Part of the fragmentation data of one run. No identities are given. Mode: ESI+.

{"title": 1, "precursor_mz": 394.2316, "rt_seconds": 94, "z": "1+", "mass": [266.1836,267.1871,376.2177,377.2047,394.2312], "rel": [0.29,0.02,0.01,0.01,1.00]}

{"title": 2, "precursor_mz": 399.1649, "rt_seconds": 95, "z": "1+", "mass": [55.0548,57.0705,64.0110,64.0149,71.0860,83.0496,85.1015,97.0291,99.0440,101.0598,103.0392,111.0443,129.0541,155.0702,170.8401,182.0599,399.1617], "rel": [0.03,0.05,0.18,0.14,0.11,1.00,0.03,0.02,0.02,0.11,0.15,0.09,0.02,0.03,0.02,0.02,0.04]}

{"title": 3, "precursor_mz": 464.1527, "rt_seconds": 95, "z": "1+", "mass": [57.9779,69.0339,119.9450,165.8662,172.0390,192.8814,257.0997,275.1095,291.2131,317.1202,318.1227,405.1833,464.1527], "rel": [0.01,0.02,0.01,0.01,0.02,0.01,0.07,0.23,0.02,0.61,0.03,0.02,1.00]}

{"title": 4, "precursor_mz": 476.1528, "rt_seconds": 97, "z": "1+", "mass": [79.0217,141.0157,154.8834,170.0207,191.1716,230.0420,243.0471,287.1095,329.1201,330.1233,390.0792,391.0813,476.1523], "rel": [0.02,0.02,0.02,0.31,0.02,0.22,0.04,0.20,0.38,0.02,0.61,0.04,1.00]}

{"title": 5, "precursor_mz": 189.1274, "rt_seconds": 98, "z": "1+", "mass": [69.0341,105.0701,119.0856,131.0855,133.1012,143.0854,144.9474,145.1010,147.0803,147.1167,156.0932,159.1169,161.0958,161.1322,171.1166,172.1201,174.1037,189.1272], "rel": [0.06,0.09,0.19,0.05,0.09,0.05,0.05,0.11,0.13,0.23,0.21,0.08,0.05,0.14,0.49,0.04,0.17,1.00]}

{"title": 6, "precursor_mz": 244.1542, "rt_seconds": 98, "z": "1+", "mass": [85.0652,113.0599,114.0915,115.0950,132.1019,166.9949], "rel": [0.78,0.49,1.00,0.04,0.17,0.02]}

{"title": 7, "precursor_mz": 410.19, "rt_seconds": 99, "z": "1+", "mass": [85.0651,203.0529,229.1182,247.1300,289.1350,410.1863], "rel": [0.01,0.03,0.02,0.03,0.01,1.00]}

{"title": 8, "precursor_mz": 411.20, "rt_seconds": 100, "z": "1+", "mass": [61.9416,71.0503,120.8618,147.1173,159.0234,189.1276,249.1470,374.1367,411.1983], "rel": [0.01,0.01,0.01,0.01,0.01,0.01,0.01,0.01,1.00]}

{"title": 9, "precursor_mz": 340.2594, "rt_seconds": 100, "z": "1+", "mass": [63.9817,63.9855,69.0704,79.0546,96.0811,97.0650,113.1075,114.0915,115.0754,115.0952,208.1810,209.1646,210.1684,226.1913,227.1751,228.1594,322.2480,340.2593], "rel": [0.10,0.03,0.14,0.04,0.74,0.04,0.35,0.83,0.04,0.02,0.03,1.00,0.04,0.11,0.47,0.10,0.24,0.59]}

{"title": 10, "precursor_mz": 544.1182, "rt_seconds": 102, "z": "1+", "mass": [169.0471,170.0216,184.0370,185.0438,192.0392,193.0472,227.0518,230.0425,272.0529,332.0750,355.0695,358.0897,373.0807,374.0844,397.1109,513.1251], "rel": [0.38,0.12,0.14,0.15,1.00,0.08,0.07,0.96,0.36,0.09,0.36,0.40,0.38,0.97,0.46,0.08]}

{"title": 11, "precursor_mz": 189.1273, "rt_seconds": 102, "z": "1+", "mass": [69.0340,79.0217,105.0701,119.0857,131.0856,133.1015,144.9470,145.1013,146.0601,147.0806,147.1167,156.0933,159.1169,161.1322,171.1167,172.0390,174.1040,189.1273], "rel": [0.06,0.09,0.06,0.30,0.05,0.07,0.17,0.29,0.13,0.10,0.20,0.34,0.15,0.06,0.75,0.22,0.10,1.00]}

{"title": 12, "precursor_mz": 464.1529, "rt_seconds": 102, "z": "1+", "mass": [65.9582,138.0287,170.0212,227.0526,230.0429,238.9032,257.1001,275.1100,299.1096,317.1204,318.1242,374.0818,464.1524], "rel": [0.04,0.01,0.08,0.02,0.07,0.01,0.05,0.22,0.04,0.48,0.04,0.01,1.00]}

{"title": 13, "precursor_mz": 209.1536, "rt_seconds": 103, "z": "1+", "mass": [71.0497,93.0703,95.0496,99.0444,107.0858,109.0651,110.0683,121.1012,131.0856,133.1013,135.0806,149.0960,149.1326,153.0910,173.1327,191.1430,203.9385,209.1537], "rel": [0.07,0.05,0.10,0.24,0.08,1.00,0.05,0.07,0.05,0.09,0.06,0.05,0.06,0.18,0.06,0.11,0.05,0.11]}

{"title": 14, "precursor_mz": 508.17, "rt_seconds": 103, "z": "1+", "mass": [116.0498,137.0598,146.0601,147.0637,155.0704,156.0742,172.0392,173.0427,174.0448,190.0498,191.0536], "rel": [0.03,0.03,0.18,0.07,0.09,0.03,1.00,0.64,0.06,0.05,0.04]}

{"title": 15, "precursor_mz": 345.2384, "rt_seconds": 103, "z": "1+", "mass": [55.0549,69.0704,96.0811,101.0601,114.0916,115.0754,115.0947,132.1020,214.1439,227.1754,228.1593,229.1620,245.1858,327.2274], "rel": [0.03,0.03,0.06,0.02,1.00,0.03,0.03,0.15,0.02,0.07,0.58,0.03,0.16,0.20]}

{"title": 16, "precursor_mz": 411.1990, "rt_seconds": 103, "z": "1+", "mass": [169.1948,182.2245,203.0530,411.1985], "rel": [0.01,0.01,0.07,1.00]}

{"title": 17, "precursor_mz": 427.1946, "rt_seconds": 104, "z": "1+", "mass": [63.8971,146.0355,147.0457,150.0548,183.0281,192.0649,427.1931], "rel": [0.29,0.02,0.02,0.02,0.02,0.03,1.00]}

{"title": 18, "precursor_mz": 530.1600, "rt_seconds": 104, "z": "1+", "mass": [94.1194,139.0750,170.0216,211.9435,230.0422,299.0356,339.1070,340.1106,341.1198,346.7653,365.1194,382.1197,383.1313,384.1325,392.0909,399.9530,492.4453,530.1626], "rel": [0.01,0.01,0.12,0.01,0.06,0.01,0.02,0.02,0.16,0.02,0.02,0.02,0.18,0.02,0.03,0.02,0.02,1.00]}

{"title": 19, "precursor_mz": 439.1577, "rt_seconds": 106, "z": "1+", "mass": [59.0836,75.9683,101.9196,127.1292,162.8969,178.9449,238.0547,307.0832,307.1137,397.4315,439.1569], "rel": [0.02,0.01,0.02,0.02,0.02,0.02,0.02,0.02,0.12,0.02,1.00]}

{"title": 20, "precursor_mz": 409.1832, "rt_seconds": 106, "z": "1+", "mass": [63.8995,73.0759,203.0527,228.0428,229.1205,247.1303,266.3348,285.0949,315.1852,340.1459,409.1826], "rel": [0.14,0.01,0.01,0.01,0.01,0.01,0.01,0.02,0.01,0.01,1.00]}

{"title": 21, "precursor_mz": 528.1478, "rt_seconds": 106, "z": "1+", "mass": [98.0246,170.0209,230.0419,339.1035,344.1868,381.1155,382.1182,528.1462], "rel": [0.02,0.13,0.04,0.19,0.02,0.28,0.02,1.00]}

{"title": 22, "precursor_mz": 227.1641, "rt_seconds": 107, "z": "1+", "mass": [69.0705,71.0497,81.0703,83.0495,93.0703,95.0858,107.0858,109.1013,121.1012,125.0961,133.1012,135.1168,137.0959,149.1324,151.1116,163.1478,173.1323,191.1428], "rel": [0.18,0.15,0.17,0.14,0.14,0.19,0.67,0.49,0.71,0.16,0.17,0.16,0.32,0.35,1.00,0.15,0.29,0.32]}

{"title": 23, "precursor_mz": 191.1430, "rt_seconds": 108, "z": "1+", "mass": [69.0341,69.0705,83.0861,107.0859,119.0858,121.1014,131.0856,133.1013,135.0804,135.1169,145.1012,147.1167,149.0961,149.1324,158.1089,163.1481,173.1325,191.1430], "rel": [0.18,0.10,0.10,0.43,0.14,0.36,0.38,0.19,0.17,0.09,0.23,0.17,0.13,0.20,0.13,0.13,0.58,1.00]}

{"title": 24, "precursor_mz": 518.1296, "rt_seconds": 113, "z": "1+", "mass": [63.9400,63.9437,85.0288,145.0494,146.0598,172.0392,173.0426,209.0444,374.9798,387.9519,391.9832,415.9828], "rel": [0.08,0.07,0.04,0.04,0.13,1.00,0.07,0.37,0.09,0.05,0.05,0.03]}

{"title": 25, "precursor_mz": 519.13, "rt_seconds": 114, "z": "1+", "mass": [64.0845,85.0289,89.0599,92.8822,116.0495,146.0596,172.0392,173.0430,209.0443,210.0470,374.9802,469.3293], "rel": [0.42,0.03,0.10,0.03,0.04,0.12,1.00,0.20,0.35,0.05,0.11,0.03]}

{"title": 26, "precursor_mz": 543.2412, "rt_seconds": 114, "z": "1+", "mass": [64.0813,411.1984,412.2014,543.2407], "rel": [0.03,0.10,0.01,1.00]}

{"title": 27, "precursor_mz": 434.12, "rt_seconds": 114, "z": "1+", "mass": [271.0594,283.0597,284.0632,295.0599,309.0748,310.0783,313.0702,314.0736,323.0909,324.0943,337.0701,338.0737,349.0703,350.0735,361.0701,362.0735,379.0806,380.0846], "rel": [0.06,1.00,0.41,0.07,0.20,0.09,0.74,0.32,0.23,0.11,0.28,0.15,0.15,0.09,0.13,0.08,0.11,0.06]}

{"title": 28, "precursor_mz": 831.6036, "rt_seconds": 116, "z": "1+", "mass": [217.2029,320.1195,353.8745,392.4562,428.1644,448.7666,537.5002,660.9100,831.6033], "rel": [0.01,0.01,0.01,0.01,0.01,0.01,0.01,0.01,1.00]}

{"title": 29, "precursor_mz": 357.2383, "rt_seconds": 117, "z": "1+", "mass": [69.0704,85.0653,96.0812,112.0758,113.0600,113.1077,114.0916,115.0757,115.0950,132.1019,166.1227,190.1225,207.1492,208.1332,227.1752,228.1593,245.1859], "rel": [0.03,0.24,0.10,0.02,0.16,0.03,1.00,0.03,0.03,0.12,0.02,0.07,0.03,0.22,0.06,0.24,0.07]}

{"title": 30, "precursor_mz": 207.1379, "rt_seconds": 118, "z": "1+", "mass": [95.0859,105.0702,107.0861,109.0648,119.0857,121.1015,123.0806,123.1168,137.0960,147.1168,149.0961,150.0999,161.1324,165.1275,171.1168,184.9694,189.1274,207.1379], "rel": [0.25,0.07,0.09,0.04,0.12,0.06,0.24,0.04,0.04,0.12,1.00,0.05,0.14,0.10,0.07,0.05,0.29,0.47]}

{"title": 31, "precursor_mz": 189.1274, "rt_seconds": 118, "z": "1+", "mass": [69.0341,79.0217,105.0702,119.0858,131.0855,133.0648,133.1011,143.0857,144.9473,145.1012,147.0804,147.1168,156.0932,161.0959,161.1323,171.1168,174.1039,189.1273], "rel": [0.07,0.06,0.14,0.25,0.07,0.05,0.09,0.08,0.09,0.06,0.21,0.27,0.12,0.10,0.27,0.23,0.30,1.00]}

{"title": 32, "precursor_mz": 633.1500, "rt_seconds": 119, "mass": [81.0342,149.0962,173.0961,188.1206,189.1269,207.1394,223.9393,224.9491,241.9506,262.0653,265.9509,266.9585,355.0259,361.0243,369.0420,397.0367,398.0396,412.0601], "rel": [0.06,0.26,0.05,0.06,0.07,0.04,0.06,0.07,0.81,0.05,0.20,0.08,0.36,0.13,0.26,1.00,0.07,0.14]}

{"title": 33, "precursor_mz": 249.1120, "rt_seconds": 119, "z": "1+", "mass": [129.0698,131.0856,143.0856,144.0569,145.0645,157.0646,159.0803,161.0960,171.0801,187.0751,188.9243,189.0910,199.0751,204.0781,205.0843,216.0775,231.1016,249.1118], "rel": [0.22,0.35,0.09,0.08,0.10,0.17,0.81,0.24,0.17,0.57,0.09,0.30,0.08,0.30,0.08,0.13,0.23,1.00]}

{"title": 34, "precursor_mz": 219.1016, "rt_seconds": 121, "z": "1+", "mass": [129.0700,131.0856,141.0698,157.0109,157.0648,158.0728,159.0066,159.0805,169.0645,174.0675,175.0749,186.0675,189.0910,190.0940,191.1070,192.9619,201.0910,219.1015], "rel": [0.14,0.27,0.16,0.06,0.18,0.07,0.12,0.29,0.12,0.48,0.11,0.12,1.00,0.08,0.06,0.06,0.39,0.43]}

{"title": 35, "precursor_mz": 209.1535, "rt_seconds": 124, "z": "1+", "mass": [95.0495,95.0859,97.0651,107.0858,109.0650,109.1015,121.1013,133.1012,135.1168,137.0962,149.1325,151.1117,153.0909,163.1480,173.1325,191.1429,203.9384,209.1535], "rel": [0.24,0.25,0.26,0.58,0.75,0.45,1.00,0.40,0.24,0.27,0.46,0.30,0.33,0.32,0.38,0.74,0.24,0.37]}

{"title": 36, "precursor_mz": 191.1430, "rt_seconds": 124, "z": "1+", "mass": [69.0341,69.0705,71.0498,93.0704,105.0702,107.0859,119.0857,121.1013,131.0856,133.1013,135.0804,145.1013,147.1168,149.1325,158.1089,163.1482,173.1325,191.1431], "rel": [0.15,0.13,0.18,0.12,0.24,0.41,0.26,0.35,0.39,0.62,0.19,0.23,0.37,0.18,0.17,0.16,0.79,1.00]}

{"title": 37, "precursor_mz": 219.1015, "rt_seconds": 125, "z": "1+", "mass": [129.0698,131.0855,141.0699,157.0646,158.0725,159.0804,161.0955,169.0645,170.0725,174.0674,175.0751,186.0673,188.0833,189.0908,190.0943,191.1062,201.0908,219.1013], "rel": [0.14,0.27,0.16,0.21,0.07,0.32,0.03,0.15,0.07,0.49,0.12,0.14,0.04,1.00,0.09,0.05,0.43,0.41]}

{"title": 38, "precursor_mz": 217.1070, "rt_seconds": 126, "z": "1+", "mass": [55.0549,83.0496,83.0860,85.0653,87.0445,89.0238,89.0602,101.0600,111.0443,112.0478,127.0756,129.0547,155.0702,156.0735,157.0108,173.0808,199.0966,217.1069], "rel": [0.09,0.19,0.03,0.04,0.05,0.04,0.08,0.15,0.66,0.03,0.08,0.06,1.00,0.06,0.08,0.39,0.03,0.21]}

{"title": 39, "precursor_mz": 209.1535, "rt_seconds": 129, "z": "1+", "mass": [71.0498,93.0703,95.0495,99.0445,107.0858,109.0651,109.1013,121.1013,133.1013,135.0806,149.1324,151.1116,153.0911,173.1323,185.9279,191.1431,203.9382,209.1535], "rel": [0.06,0.06,0.15,0.22,0.09,1.00,0.06,0.08,0.09,0.07,0.05,0.10,0.17,0.06,0.07,0.10,0.15,0.08]}

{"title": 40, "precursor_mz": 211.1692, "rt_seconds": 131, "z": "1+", "mass": [69.0705,81.0703,83.0496,95.0859,107.0858,109.0650,109.1014,119.0857,121.1013,123.0805,123.1170,133.1012,135.1168,137.0960,151.1118,151.1480,175.1481,193.1586], "rel": [0.17,0.16,0.11,0.34,0.18,0.13,1.00,0.19,0.15,0.13,0.16,0.23,0.73,0.18,0.10,0.13,0.17,0.11]}

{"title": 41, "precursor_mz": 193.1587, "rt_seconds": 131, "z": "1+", "mass": [69.0704,81.0703,83.0496,83.0860,95.0859,107.0858,109.0650,109.1014,119.0856,121.1013,123.0805,123.1169,133.1012,135.1168,137.0961,149.1324,175.1480,193.1586], "rel": [0.16,0.20,0.23,0.13,0.49,0.39,0.16,0.72,0.51,0.33,0.33,0.13,0.46,1.00,0.32,0.20,0.56,0.87]}

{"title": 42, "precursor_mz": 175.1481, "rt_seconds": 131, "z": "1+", "mass": [55.0549,69.0705,81.0704,83.0861,91.0546,93.0703,95.0859,105.0701,107.0859,119.0856,120.0889,125.0026,133.1012,134.1046,147.1167,160.1245,173.1328,175.1480], "rel": [0.04,0.10,0.09,0.02,0.02,0.03,0.06,0.13,0.04,0.58,0.03,0.02,0.64,0.04,0.10,0.02,0.02,1.00]}

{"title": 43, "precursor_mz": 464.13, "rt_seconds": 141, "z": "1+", "mass": [114.0916,147.0439,286.0467,301.0703,302.0737,303.0753], "rel": [0.02,0.02,0.07,1.00,0.27,0.02]}

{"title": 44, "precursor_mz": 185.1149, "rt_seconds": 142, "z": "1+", "mass": [53.9398,63.9086,69.0703,79.0220,88.9528,116.0689,116.9720,117.9800,134.9205,166.9952,167.9537,185.1147], "rel": [0.10,1.00,0.05,0.06,0.05,0.05,0.05,0.10,0.06,0.06,0.07,0.83]}

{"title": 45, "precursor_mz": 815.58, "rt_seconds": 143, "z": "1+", "mass": [64.1744,815.5816], "rel": [0.06,1.00]}

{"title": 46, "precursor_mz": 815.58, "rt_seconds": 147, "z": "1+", "mass": [72.9984,257.1116,562.3657,712.0480,779.2947,815.5798], "rel": [0.01,0.01,0.01,0.01,0.01,1.00]}

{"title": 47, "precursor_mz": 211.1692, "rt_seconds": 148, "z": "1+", "mass": [63.8974,69.0705,81.0704,83.0859,95.0859,107.0858,109.0651,109.1014,119.0857,121.1014,123.0805,123.1169,133.1012,135.1169,137.0961,151.1479,175.1481,193.1591], "rel": [0.19,0.15,0.15,0.12,0.34,0.16,0.16,1.00,0.22,0.12,0.15,0.14,0.21,0.71,0.26,0.16,0.21,0.13]}

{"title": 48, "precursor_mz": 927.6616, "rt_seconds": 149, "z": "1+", "mass": [927.6611], "rel": [1.00]}

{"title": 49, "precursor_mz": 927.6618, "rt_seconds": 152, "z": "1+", "mass": [927.6606], "rel": [1.00]}

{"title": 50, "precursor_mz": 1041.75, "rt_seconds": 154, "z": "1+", "mass": [1040.7452,1041.7477], "rel": [0.85,1.00]}

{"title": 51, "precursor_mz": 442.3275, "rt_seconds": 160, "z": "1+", "mass": [64.0332,69.0705,96.0810,113.1074,114.0914,115.0755,115.0948,132.1017,197.1651,209.1647,226.1902,227.1749,228.1590,229.1621,245.1855,340.2593,341.2421,358.2697], "rel": [0.05,0.02,0.04,0.03,1.00,0.03,0.04,0.05,0.03,0.06,0.02,0.11,0.33,0.03,0.11,0.04,0.11,0.06]}

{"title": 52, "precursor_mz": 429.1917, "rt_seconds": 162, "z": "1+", "mass": [114.0917,166.0625,181.0861,321.1126,322.1197,328.1306,337.1434,343.1168,349.1446,353.1379,358.1420,365.1384,368.1614,369.1338,380.1616,381.1322,396.1571,411.1799], "rel": [0.77,0.38,0.67,0.30,0.24,0.22,0.22,0.32,0.33,0.51,0.26,1.00,0.51,0.30,0.52,0.89,0.28,0.29]}

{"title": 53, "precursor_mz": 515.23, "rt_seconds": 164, "mass": [114.0917,147.0440,147.1170,148.0474,149.0960,161.1319,165.0551,174.1037,189.1277,207.1375,228.1590], "rel": [0.20,1.00,0.02,0.03,0.02,0.03,0.03,0.09,0.13,0.03,0.03]}

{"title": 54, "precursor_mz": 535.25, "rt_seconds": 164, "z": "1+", "mass": [63.9133,114.0915,119.0493,125.0961,147.0439,148.0471,149.0956,165.0537,191.1444], "rel": [0.34,0.09,0.03,0.03,1.00,0.12,0.07,0.03,0.02]}

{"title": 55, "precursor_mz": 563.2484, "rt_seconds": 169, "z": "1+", "mass": [114.0912,145.0284,177.0543,208.2336,273.8942,332.9216], "rel": [0.09,0.10,1.00,0.06,0.05,0.07]}

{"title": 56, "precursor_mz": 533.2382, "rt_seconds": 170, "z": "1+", "mass": [53.9017,63.8829,63.8864,74.0522,83.8683,114.0915,123.0799,147.0438,148.0474,165.8080,228.1572,271.0598,293.8261,358.3685,434.4273,445.2623,448.9446,460.0573], "rel": [0.03,0.11,0.46,0.03,0.03,0.10,0.03,1.00,0.05,0.03,0.03,0.05,0.03,0.03,0.03,0.03,0.03,0.03]}

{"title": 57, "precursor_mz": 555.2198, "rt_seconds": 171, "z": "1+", "mass": [63.9124,79.0710,114.0914,231.7691,349.0888,430.2461,555.2162], "rel": [0.67,0.03,0.08,0.04,0.17,0.04,1.00]}

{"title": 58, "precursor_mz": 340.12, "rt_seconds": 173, "mass": [63.8834,114.0913,145.0282,177.0550,207.0800,228.1584,235.0748,263.0693,265.0853,278.0557,292.0720,293.0802,294.0835,308.0660,323.0905,324.0924], "rel": [0.30,0.30,0.07,0.10,0.08,0.03,0.14,0.07,0.19,0.03,0.07,0.85,0.08,0.15,1.00,0.06]}

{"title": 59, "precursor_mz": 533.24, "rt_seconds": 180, "mass": [58.9383,64.0403,64.0441,81.0344,114.0910,147.0440,177.8923,279.7325,382.4019,383.8012], "rel": [0.06,0.55,0.35,0.08,0.11,1.00,0.05,0.06,0.06,0.05]}

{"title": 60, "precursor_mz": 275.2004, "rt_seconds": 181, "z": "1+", "mass": [67.0547,69.0704,81.0339,81.0702,91.0546,93.0699,95.0859,105.0700,107.0493,107.0857,109.1016,119.0854,121.1015,131.0492,133.1010,145.1012,147.1161,275.2004], "rel": [0.35,0.32,0.78,0.43,0.38,0.47,0.39,0.70,0.34,0.36,0.23,0.61,0.23,1.00,0.80,0.30,0.46,0.80]}

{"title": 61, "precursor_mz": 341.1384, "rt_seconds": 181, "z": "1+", "mass": [63.9944,114.0915,137.0596,175.0746,187.0750,189.0914,211.0749,217.0849,231.0795,239.0697,256.0720,263.1059,270.0876,271.0958,276.0777,283.0964,291.1012,323.1255], "rel": [0.48,0.46,1.00,0.25,0.30,0.28,0.16,0.18,0.19,0.29,0.19,0.44,0.34,0.42,0.22,0.16,0.71,0.14]}

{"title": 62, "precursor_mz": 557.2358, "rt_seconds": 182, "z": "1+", "mass": [63.9481,75.0450,114.0914,125.0955,259.9829,307.8453,359.9951,371.8899,557.2342], "rel": [0.15,0.01,0.01,0.01,0.01,0.01,0.01,0.01,1.00]}

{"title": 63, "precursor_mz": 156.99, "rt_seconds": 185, "mass": [53.9397,61.0112,72.9376,74.9380,78.9974,92.9483,97.0078,106.9921,110.0713,113.9635,114.9666,115.9641,116.0053,125.0024,126.9553,133.9499,133.9744,144.9655], "rel": [0.05,0.06,0.03,0.17,0.18,0.05,0.32,0.88,0.04,0.03,0.03,0.59,0.05,1.00,0.08,0.04,0.10,0.02]}

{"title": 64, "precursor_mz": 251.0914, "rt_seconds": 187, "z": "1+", "mass": [55.0548,69.0340,70.0374,71.0132,71.0497,79.0545,83.0495,85.0287,105.0336,111.0442,123.0441,129.0546], "rel": [0.05,1.00,0.03,0.05,0.08,0.09,0.33,0.16,0.66,0.14,0.22,0.06]}

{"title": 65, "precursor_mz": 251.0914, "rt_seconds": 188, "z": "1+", "mass": [55.0549,69.0340,70.0374,71.0132,71.0497,79.0547,83.0496,84.0528,85.0288,105.0337,106.0370,111.0442,123.0440,129.0547,170.0480], "rel": [0.04,1.00,0.06,0.05,0.08,0.11,0.38,0.03,0.16,0.73,0.11,0.16,0.20,0.07,0.04]}

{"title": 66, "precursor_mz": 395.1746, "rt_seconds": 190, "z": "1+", "mass": [96.0810,98.0966,182.1535,311.1163,312.1192,395.1690], "rel": [0.03,1.00,0.15,0.50,0.04,0.02]}

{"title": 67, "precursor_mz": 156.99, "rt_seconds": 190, "mass": [53.9397,61.0113,72.9376,74.9380,78.9975,92.9484,97.0078,106.9922,110.0714,113.9637,114.9665,115.9641,116.0053,125.0025,126.9553,133.9499,133.9745], "rel": [0.05,0.05,0.03,0.19,0.18,0.06,0.31,0.90,0.04,0.03,0.03,0.58,0.05,1.00,0.08,0.04,0.10]}

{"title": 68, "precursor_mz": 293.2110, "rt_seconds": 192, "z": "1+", "mass": [55.0549,67.0547,69.0704,79.0546,81.0703,83.0494,93.0700,95.0858,97.1013,105.0699,107.0854,109.0647,109.1013,119.0856,123.1169,131.0491,133.1013,275.1992], "rel": [0.10,0.18,0.30,0.10,0.74,0.09,0.22,0.48,0.10,0.17,0.18,0.31,0.37,0.24,0.08,1.00,0.10,0.17]}

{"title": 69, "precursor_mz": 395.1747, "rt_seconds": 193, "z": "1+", "mass": [96.0809,98.0967,99.1001,182.1537,311.1166,312.1194,395.1711], "rel": [0.03,1.00,0.03,0.15,0.54,0.03,0.02]}

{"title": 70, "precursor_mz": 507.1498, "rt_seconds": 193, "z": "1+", "mass": [281.0437,312.0622,315.0484,329.0646,330.0725,345.0961,346.0996], "rel": [0.04,0.12,0.04,0.08,0.22,1.00,0.11]}

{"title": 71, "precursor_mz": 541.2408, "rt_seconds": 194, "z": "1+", "mass": [59.9913,63.9229,113.8899,147.0436,190.9615,301.9331,390.3401,509.9784,538.5723,541.2391], "rel": [0.01,0.28,0.02,0.02,0.02,0.02,0.02,0.02,0.02,1.00]}

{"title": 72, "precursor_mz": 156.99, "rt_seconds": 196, "mass": [53.9397,61.0112,72.9375,74.9380,78.9974,92.9484,97.0078,106.9921,110.0715,113.9638,114.9656,115.9641,116.0053,125.0024,126.9553,133.9501,133.9743], "rel": [0.05,0.05,0.04,0.20,0.17,0.07,0.33,0.93,0.03,0.04,0.03,0.69,0.05,1.00,0.08,0.04,0.12]}

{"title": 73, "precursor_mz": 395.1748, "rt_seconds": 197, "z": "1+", "mass": [57.0704,63.9223,63.9261,96.0811,98.0967,99.1001,114.0913,182.1538,294.0916,311.1166,312.1182], "rel": [0.02,0.06,0.03,0.02,1.00,0.03,0.02,0.16,0.02,0.50,0.03]}

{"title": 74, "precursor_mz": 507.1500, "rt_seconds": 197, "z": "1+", "mass": [281.0432,303.3181,312.0615,315.0492,329.0637,330.0729,345.0961,346.0991], "rel": [0.02,0.02,0.11,0.03,0.09,0.24,1.00,0.11]}

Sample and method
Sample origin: Euphorbiaceae
Instrument: Q-Exactive Plus
Preparation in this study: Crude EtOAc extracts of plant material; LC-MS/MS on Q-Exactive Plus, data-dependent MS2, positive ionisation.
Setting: New Caledonia
Material: plant crude extract
Extract: ethyl acetate
Method: Q-Exactive Plus, ddMS2, positive mode
Project: New Caledonian Euphorbiaceae part2
Repository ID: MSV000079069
